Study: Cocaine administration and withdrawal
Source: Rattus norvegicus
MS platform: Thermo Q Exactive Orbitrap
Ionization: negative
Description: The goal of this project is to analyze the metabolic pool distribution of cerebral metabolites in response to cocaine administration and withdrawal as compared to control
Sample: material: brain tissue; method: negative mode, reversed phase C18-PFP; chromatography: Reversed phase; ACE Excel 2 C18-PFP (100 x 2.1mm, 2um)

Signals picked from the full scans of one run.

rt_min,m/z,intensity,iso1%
0.55,404.2,6.0e3,26
0.56,237.0,1.2e4,-
0.56,191.0,1.2e4,14
0.56,304.1,8.6e3,-
0.56,422.1,7.0e3,-
0.56,579.1,1.3e4,12
0.56,185.0,1.2e4,-
0.57,303.1,1.3e4,-
0.58,515.0,6.1e3,-
0.59,231.0,1.4e4,-
0.59,85.1,3.7e4,-
0.59,319.0,2.8e4,-
0.59,519.0,2.8e4,-
0.59,560.0,1.6e4,44
0.59,461.0,1.2e4,-
0.59,514.7,1.2e4,-
0.59,153.0,1.0e4,-
0.60,552.7,2.4e4,-
0.60,229.1,2.4e4,-
0.60,538.6,2.2e4,-
0.60,586.6,2.1e4,-
0.60,660.6,1.4e4,5
0.60,593.8,1.2e4,-
0.60,490.9,8.5e3,-
0.60,703.6,1.9e4,-
0.60,605.5,1.8e4,-
0.60,327.0,1.6e4,-
0.60,294.9,1.6e4,11
0.60,569.6,1.4e4,-
0.60,570.8,1.1e4,-
0.60,636.6,9.4e3,-
0.60,409.8,9.1e3,-
0.60,660.0,8.9e3,-
0.60,155.0,6.5e3,-
0.61,573.8,3.3e4,-
0.61,433.9,2.3e4,-
0.61,433.1,2.1e4,-
0.61,175.1,1.7e4,-
0.61,669.8,1.6e4,-
0.61,616.8,1.4e4,-
0.61,144.3,1.3e4,-
0.61,550.0,8.8e3,-
0.61,446.9,8.1e3,-
0.61,769.5,7.7e3,-
0.61,222.1,7.3e3,-
0.61,832.8,7.0e3,-
0.61,490.5,5.7e3,-
0.62,318.0,3.0e4,-
0.62,378.1,2.1e4,-
0.62,190.1,1.9e4,-
0.62,281.1,1.6e4,-
0.62,421.0,1.6e4,-
0.62,524.8,1.5e4,-
0.62,453.8,9.2e3,-
0.62,850.4,8.2e3,-
0.62,485.8,6.0e3,-
0.62,193.1,3.8e4,-
0.62,469.8,3.8e4,-
0.62,159.0,3.2e4,-
0.62,160.1,3.2e4,-
0.62,365.0,2.8e4,-
0.62,565.0,2.7e4,-
0.62,591.9,1.8e4,-
0.62,338.2,7.9e3,-
0.63,220.1,2.9e4,-
0.63,257.2,2.8e4,-
0.63,207.1,1.9e4,-
0.63,233.0,1.7e4,-
0.63,339.1,1.6e4,-
0.63,234.1,7.9e3,-
0.64,204.0,2.6e4,-
0.64,253.1,2.2e4,-
0.64,364.1,2.1e4,-
0.65,271.0,3.6e4,-
0.65,217.0,2.3e4,-
0.65,479.9,2.2e4,-
0.65,606.1,3.8e4,37
0.65,272.9,3.8e4,-
0.65,377.1,3.8e4,-
0.65,291.9,3.7e4,-
0.65,351.8,3.7e4,-
0.65,432.8,3.6e4,-
0.65,650.0,3.4e4,-
0.65,189.0,3.1e4,-
0.65,451.9,3.0e4,46
0.65,849.9,2.9e4,65
0.65,302.7,2.8e4,-
0.65,557.9,2.8e4,-
0.65,535.5,2.7e4,-
0.65,529.8,2.7e4,-
0.65,294.1,2.6e4,-
0.65,735.8,2.6e4,-
0.65,288.1,2.5e4,-
0.65,447.7,2.4e4,-
0.65,587.8,2.2e4,-
0.65,645.7,2.2e4,-
0.65,419.8,2.2e4,-
0.65,211.1,2.2e4,-
0.65,221.0,2.1e4,-
0.65,484.7,2.1e4,-
0.65,475.1,2.1e4,-
0.65,751.6,2.0e4,-
0.65,256.0,2.0e4,-
0.65,722.8,2.0e4,-
0.65,679.9,2.0e4,-
0.65,868.6,2.0e4,-
0.65,323.9,2.0e4,-
0.65,770.7,1.9e4,-
0.65,772.0,1.9e4,-
0.65,872.1,1.9e4,-
0.65,517.9,1.9e4,-
0.65,590.7,1.8e4,-
0.65,768.7,1.8e4,-
0.65,738.8,1.8e4,-
0.65,646.8,1.8e4,-
0.65,727.9,1.7e4,-
0.65,867.1,1.6e4,-
0.65,552.7,1.6e4,-
0.65,531.0,1.6e4,-
0.65,949.2,1.6e4,-
0.65,205.0,1.5e4,-
0.65,630.9,1.5e4,-
0.65,274.0,1.5e4,-
0.65,632.0,1.5e4,-
0.65,763.7,1.5e4,-
0.65,756.8,1.5e4,-
0.65,249.0,1.5e4,-
0.65,777.7,1.5e4,-
0.65,163.0,1.4e4,-
0.65,648.9,1.1e4,-
0.66,261.0,3.8e4,-
0.66,467.0,3.7e4,-
0.66,272.0,3.6e4,-
0.66,488.0,3.6e4,-
0.66,473.9,3.6e4,-
0.66,456.5,3.4e4,-
0.66,429.8,3.4e4,-
0.66,383.0,3.3e4,-
0.66,314.1,3.1e4,-
0.66,172.0,3.1e4,-
0.66,841.7,3.0e4,-
0.66,450.9,3.0e4,-
0.66,872.8,2.9e4,-
0.66,319.9,2.8e4,-
0.66,826.4,2.8e4,69
0.66,579.9,2.8e4,-
0.66,692.1,2.7e4,-
0.66,621.7,2.7e4,52
0.66,445.8,2.6e4,-
0.66,541.8,2.6e4,-
0.66,846.7,2.6e4,-
0.66,800.4,2.5e4,-
0.66,929.8,2.5e4,-
0.66,438.0,2.4e4,-
0.66,589.8,2.4e4,-
0.66,448.8,2.4e4,-
0.66,651.9,2.4e4,-
0.66,572.0,2.4e4,-
0.66,295.9,2.3e4,-
0.66,514.0,2.3e4,-
0.66,434.1,2.3e4,-
0.66,832.5,2.3e4,-
0.66,611.8,2.2e4,-
0.66,754.6,2.2e4,-
0.66,543.7,2.2e4,-
0.66,489.9,2.2e4,-
0.66,924.5,2.1e4,-
0.66,819.8,2.1e4,-
0.66,706.7,2.1e4,-
0.66,880.7,2.1e4,-
0.66,626.6,2.1e4,-
0.66,875.9,2.1e4,-
0.66,922.0,2.1e4,-
0.66,608.1,2.0e4,-
0.66,717.8,2.0e4,-
0.66,686.8,2.0e4,-
0.66,767.6,2.0e4,-
0.66,718.7,2.0e4,-
0.66,635.8,2.0e4,-
0.66,199.1,2.0e4,-
0.66,750.7,2.0e4,-
0.66,521.9,2.0e4,-
0.66,791.9,1.9e4,-
0.66,569.9,1.9e4,-
0.66,810.9,1.9e4,-
0.66,638.9,1.9e4,-
0.66,677.0,1.9e4,-
0.66,788.7,1.9e4,-
0.66,416.9,1.9e4,-
0.66,580.8,1.8e4,-
0.66,682.1,1.8e4,-
0.66,380.0,1.8e4,-
0.66,853.9,1.8e4,-
0.66,782.8,1.7e4,-
0.66,523.8,1.7e4,-
0.66,418.0,1.7e4,-
0.66,983.9,1.7e4,-
0.66,600.9,1.7e4,-
0.66,665.9,1.6e4,-
0.66,460.9,1.6e4,-
0.66,863.7,1.6e4,-
0.66,575.8,1.6e4,-
0.66,933.1,1.6e4,-
0.66,592.0,1.6e4,-
0.66,879.5,1.6e4,-
0.66,425.3,1.6e4,-
0.66,480.9,1.6e4,-
0.66,640.6,1.5e4,-
0.66,910.0,1.5e4,-
0.66,700.8,1.5e4,-
0.66,202.1,1.4e4,-
0.66,536.1,1.4e4,-
0.66,730.5,1.4e4,-
0.66,578.9,1.3e4,-
0.66,554.9,1.2e4,-
0.66,805.8,3.8e4,-
0.66,783.8,3.8e4,58
0.66,752.5,3.4e4,42
0.66,910.9,3.3e4,-
0.66,283.1,3.2e4,-
0.66,892.9,3.2e4,-
0.66,423.0,2.9e4,-
0.66,712.9,2.8e4,62
0.66,940.5,2.7e4,68
0.66,488.9,2.7e4,-
0.66,406.9,2.6e4,-
0.66,465.8,2.6e4,-
0.66,487.0,2.5e4,-
0.66,581.6,2.5e4,56
0.66,348.0,2.5e4,-
0.66,807.9,2.4e4,-
0.66,593.0,2.4e4,-
0.66,632.9,2.3e4,-
0.66,390.0,2.3e4,-
0.66,563.9,2.3e4,-
0.66,482.7,2.2e4,-
0.66,459.9,2.2e4,-
0.66,901.7,2.2e4,-
0.66,428.0,2.1e4,-
0.66,775.6,2.1e4,-
0.66,686.0,2.1e4,-
0.66,477.9,2.1e4,-
0.66,737.1,2.1e4,-
0.66,464.8,2.1e4,-
0.66,671.8,2.1e4,-
0.66,467.8,2.0e4,-
0.66,424.0,2.0e4,-
0.66,520.8,2.0e4,-
0.66,828.5,2.0e4,-
0.66,813.6,2.0e4,-
0.66,500.9,1.9e4,-
0.66,954.8,1.9e4,-
0.66,802.5,1.9e4,-
0.66,505.1,1.9e4,-
0.66,698.9,1.8e4,-
0.66,573.0,1.8e4,-
0.66,198.0,1.8e4,-
0.66,636.2,1.7e4,-
0.66,503.2,1.7e4,-
0.66,996.8,1.7e4,-
0.66,700.0,1.7e4,-
0.66,499.0,1.7e4,-
0.66,680.8,1.7e4,-
0.66,658.9,1.7e4,-
0.66,818.9,1.7e4,-
0.66,663.8,1.7e4,-
0.66,628.3,1.7e4,-
0.66,584.9,1.7e4,-
0.66,749.8,1.6e4,-
0.66,484.0,1.6e4,-
0.66,504.1,1.6e4,-
0.66,919.0,1.6e4,-
0.66,556.0,1.6e4,-
0.66,568.2,1.5e4,-
0.66,764.7,1.5e4,-
0.66,213.0,1.5e4,-
0.66,493.9,1.4e4,-
0.66,512.9,1.3e4,-
0.66,980.8,1.3e4,-
0.66,932.7,1.3e4,-
0.66,414.9,1.3e4,-
0.66,527.9,1.3e4,-
0.66,265.1,9.7e3,-
0.67,252.1,3.9e4,-
0.67,393.2,3.2e4,-
0.67,431.8,3.2e4,-
0.67,804.6,3.2e4,-
0.67,897.9,3.0e4,-
0.67,313.0,2.9e4,-
0.67,839.8,2.7e4,40
0.67,863.1,2.6e4,-
0.67,968.7,2.6e4,-
0.67,989.0,2.5e4,67
0.67,905.0,2.5e4,-
0.67,811.6,2.4e4,-
0.67,937.3,2.2e4,-
0.67,939.7,2.2e4,-
0.67,710.9,2.1e4,-
0.67,705.7,2.1e4,-
0.67,571.0,2.1e4,-
0.67,724.8,2.1e4,68
0.67,703.7,2.1e4,-
0.67,657.8,2.1e4,-
0.67,720.9,2.0e4,-
0.67,858.4,2.0e4,-
0.67,824.2,2.0e4,-
0.67,468.8,2.0e4,-
0.67,711.8,1.9e4,-
0.67,297.2,1.9e4,-
0.67,878.6,1.9e4,76
0.67,454.9,1.8e4,-
0.67,557.0,1.8e4,-
0.67,817.8,1.8e4,-
0.67,455.7,1.8e4,-
0.67,737.9,1.8e4,-
0.67,223.0,1.8e4,-
0.67,702.7,1.7e4,-
0.67,421.9,1.7e4,-
0.67,917.0,1.7e4,-
0.67,733.9,1.6e4,-
0.67,795.9,1.6e4,-
0.67,964.8,1.6e4,-
0.67,370.1,1.6e4,-
0.67,559.1,1.5e4,-
0.67,471.8,1.5e4,-
0.67,596.0,1.4e4,-
0.67,741.9,1.4e4,-
0.67,927.8,1.4e4,-
0.67,799.5,1.3e4,-
0.67,977.0,1.3e4,-
0.68,371.0,3.3e4,-
0.68,442.9,3.1e4,48
0.68,394.9,3.1e4,-
0.68,843.8,2.7e4,-
0.68,277.0,2.6e4,-
0.68,203.0,2.5e4,-
0.68,735.0,2.4e4,-
0.68,317.2,2.4e4,-
0.68,153.2,2.3e4,-
0.68,614.9,2.3e4,-
0.68,410.0,2.3e4,-
0.68,281.1,2.2e4,-
0.68,635.0,2.2e4,-
0.68,171.0,2.1e4,-
0.68,445.1,2.1e4,-
0.68,526.9,2.0e4,-
0.68,786.8,2.0e4,-
0.68,794.8,1.8e4,-
0.68,719.9,1.8e4,-
0.68,594.1,1.7e4,-
0.68,408.9,1.7e4,-
0.68,914.7,1.7e4,-
0.68,889.8,1.7e4,-
0.68,470.3,1.6e4,-
0.68,254.1,1.4e4,-
0.68,412.1,1.4e4,-
0.68,877.2,1.3e4,77
0.68,538.8,1.3e4,-
0.68,130.1,3.5e4,-
0.68,123.1,3.3e4,-
0.68,411.0,3.0e4,-
0.68,231.1,2.9e4,-
0.68,219.0,2.6e4,-
0.68,612.4,2.6e4,-
0.68,492.0,2.4e4,-
0.68,974.1,2.4e4,-
0.68,148.2,2.3e4,-
0.68,115.0,2.2e4,-
0.68,812.9,2.0e4,-
0.68,543.0,1.8e4,-
0.68,226.0,1.7e4,-
0.68,426.0,1.6e4,-
0.68,239.0,1.6e4,-
0.68,565.9,1.5e4,-
0.68,728.3,1.5e4,-
0.68,935.9,1.3e4,-
0.68,624.0,1.2e4,-
0.68,177.1,1.2e4,-
0.69,222.1,3.9e4,-
0.69,355.0,3.2e4,-
0.69,116.1,2.3e4,-
0.69,436.8,2.1e4,-
0.69,233.2,2.0e4,-
0.69,533.9,1.9e4,-
0.69,769.2,1.0e4,-
0.69,575.1,1.0e4,-
0.70,350.1,3.1e4,-
0.70,151.0,2.6e4,-
0.70,228.1,2.5e4,-
0.70,257.1,2.4e4,-
0.70,209.1,2.1e4,-
0.70,340.0,1.9e4,-
0.70,561.1,1.7e4,-
0.70,502.0,1.6e4,-
0.70,413.1,1.4e4,-
0.70,536.9,1.4e4,-
0.70,588.1,1.0e4,-
0.71,354.0,3.8e4,-
0.71,369.1,3.8e4,-
0.71,302.1,2.7e4,33
